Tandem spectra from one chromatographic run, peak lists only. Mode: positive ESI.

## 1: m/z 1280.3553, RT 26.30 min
    264.9196 : 8.5
    267.9899 : 12.0
    281.0230 : 41.6
    282.0682 : 28.1
    283.0209 : 7.6
    294.9961 : 8.5
    297.1114 : 5.4
    325.0171 : 8.1
    327.0361 : 26.9
    329.0120 : 8.6
    341.0452 : 41.9
    342.1082 : 31.1
    343.0059 : 24.1
    345.0314 : 7.6
    355.0251 : 100.0
    356.1347 : 44.9
    356.9881 : 51.9
    358.1048 : 9.1
    359.0726 : 7.7
    415.0980 : 6.7
    416.0280 : 21.8
    429.2252 : 38.0
    430.0356 : 44.1
    431.1579 : 64.8
    432.1953 : 40.1
    503.1248 : 36.1
    504.1044 : 41.5
    505.1323 : 25.8
    506.0816 : 10.6
    576.2508 : 5.6
    579.0471 : 6.4
    1025.4542 : 7.8
    1118.3837 : 5.8
    1237.3514 : 10.9
    1244.2888 : 6.3
    1246.0830 : 24.5

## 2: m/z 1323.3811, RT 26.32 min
    746.2219 : 100.0
    841.6907 : 58.9
    1081.8890 : 38.8
    1233.8672 : 57.5
    1235.3719 : 55.2
    1263.6929 : 47.8
    1274.3253 : 18.5
    1284.2872 : 30.1
    1286.9694 : 29.2
    1290.5958 : 10.4
    1305.1825 : 49.1

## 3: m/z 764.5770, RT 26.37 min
    465.4984 : 7.8
    467.5696 : 7.2
    491.4572 : 14.6
    493.5015 : 59.6
    497.6732 : 3.6
    507.5267 : 10.2
    508.7863 : 4.4
    519.4686 : 19.6
    521.4744 : 51.5
    547.6064 : 9.9
    549.5670 : 29.3
    575.6396 : 5.5
    577.8102 : 4.9
    640.7059 : 3.3
    663.6016 : 4.7
    682.3559 : 4.8
    706.5720 : 3.8
    745.6461 : 62.2
    746.6998 : 100.0
    747.7910 : 9.2
    748.7358 : 5.4

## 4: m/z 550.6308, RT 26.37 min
    549.5265 : 1.3
    550.4710 : 0.8
    550.5106 : 1.2
    550.5488 : 3.0
    550.6311 : 100.0

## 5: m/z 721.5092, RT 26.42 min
    184.1754 : 70.2
    185.1039 : 13.9
    217.1575 : 10.3
    353.2232 : 16.8
    366.3660 : 26.7
    383.8530 : 11.9
    397.3502 : 39.9
    437.1935 : 68.6
    438.4536 : 17.5
    457.3348 : 13.7
    465.4988 : 52.8
    483.5855 : 11.3
    505.5657 : 13.7
    546.2541 : 10.4
    561.1631 : 25.8
    571.0836 : 17.5
    578.3948 : 12.1
    581.5555 : 15.1
    589.6121 : 10.8
    592.4957 : 10.3
    595.5356 : 32.5
    597.5865 : 28.3
    619.8087 : 17.6
    623.6976 : 51.4
    633.7098 : 11.1
    636.2039 : 23.4
    637.3861 : 16.0
    639.5153 : 38.6
    661.5217 : 38.2
    663.0054 : 20.6
    663.7695 : 49.1
    665.7247 : 10.9
    677.5377 : 10.3
    702.8986 : 40.9
    703.7178 : 100.0
    704.6102 : 23.7

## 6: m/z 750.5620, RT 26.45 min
    184.0861 : 9.6
    185.1819 : 8.8
    293.7395 : 9.7
    364.3096 : 45.2
    365.3851 : 20.2
    387.3554 : 55.1
    390.3477 : 42.8
    425.3838 : 17.3
    466.4566 : 11.1
    479.5151 : 16.9
    522.6176 : 29.3
    563.7468 : 8.3
    584.9263 : 8.3
    587.6586 : 9.4
    609.7825 : 22.5
    618.5403 : 8.3
    622.1790 : 12.7
    626.6560 : 49.2
    638.2994 : 12.4
    652.7683 : 13.7
    663.5235 : 56.5
    665.4611 : 11.5
    668.1887 : 27.2
    682.2903 : 21.6
    690.7926 : 13.2
    692.6036 : 69.4
    703.6994 : 12.3
    706.9359 : 22.3
    707.6830 : 56.1
    708.3377 : 9.5
    714.5870 : 19.6
    715.7377 : 34.6
    731.8265 : 26.1
    732.7430 : 100.0
    733.6094 : 16.8
    741.9404 : 14.8

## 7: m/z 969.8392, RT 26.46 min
    258.2574 : 3.1
    623.6627 : 3.6
    624.7377 : 8.6
    644.0797 : 4.7
    656.9663 : 3.3
    657.8759 : 4.3
    685.1337 : 22.5
    685.7845 : 100.0
    687.6736 : 5.2
    717.7316 : 5.2
    723.7794 : 4.2
    795.7395 : 4.4
    825.8185 : 4.3
    837.9131 : 3.6
    845.8890 : 3.8
    853.8176 : 4.0
    882.1299 : 3.2
    882.8196 : 4.2
    883.9850 : 3.8
    885.0399 : 3.0
    887.6970 : 8.0
    895.8051 : 3.7
    908.9995 : 9.1
    909.7693 : 20.8
    911.6661 : 20.7
    940.1895 : 3.7
    951.2054 : 5.6
    951.9272 : 6.8
    952.7755 : 18.9

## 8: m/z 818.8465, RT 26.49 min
    268.3051 : 24.8
    551.6719 : 100.0
    552.2802 : 37.1
    605.6354 : 10.8

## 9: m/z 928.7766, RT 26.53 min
    478.3979 : 5.5
    496.3908 : 6.1
    627.6473 : 8.9
    643.6506 : 11.2
    644.6603 : 8.7
    645.7142 : 5.1
    646.6237 : 5.2
    672.3179 : 8.0
    673.7626 : 5.5
    690.6708 : 12.0
    718.6265 : 3.4
    745.9368 : 4.7
    796.7068 : 3.1
    826.8867 : 3.3
    868.4845 : 8.5
    869.8955 : 3.6
    881.7802 : 4.1
    898.9861 : 3.4
    910.7470 : 100.0
    911.8998 : 8.5

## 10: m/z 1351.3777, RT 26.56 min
    355.0995 : 6.9
    503.1510 : 100.0
    522.4590 : 5.2
    770.7620 : 45.8
    1280.0725 : 43.3
    1292.3099 : 34.0
    1301.0229 : 66.2
    1334.0699 : 24.4

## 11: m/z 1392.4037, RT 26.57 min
    1129.0022 : 32.9
    1315.1698 : 14.1
    1375.0558 : 100.0

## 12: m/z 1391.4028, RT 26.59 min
    709.6211 : 1.8
    843.6023 : 8.3
    1110.0187 : 16.9
    1292.2393 : 10.0
    1301.8677 : 11.0
    1303.0900 : 13.3
    1348.1179 : 6.7
    1391.4082 : 100.0

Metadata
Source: Homo sapiens
MS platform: LTQ Orbitrap Velos
Strain: HEK293T
Treatment: viral protein S plasmid
Material: cells
Time: 48 h
Title: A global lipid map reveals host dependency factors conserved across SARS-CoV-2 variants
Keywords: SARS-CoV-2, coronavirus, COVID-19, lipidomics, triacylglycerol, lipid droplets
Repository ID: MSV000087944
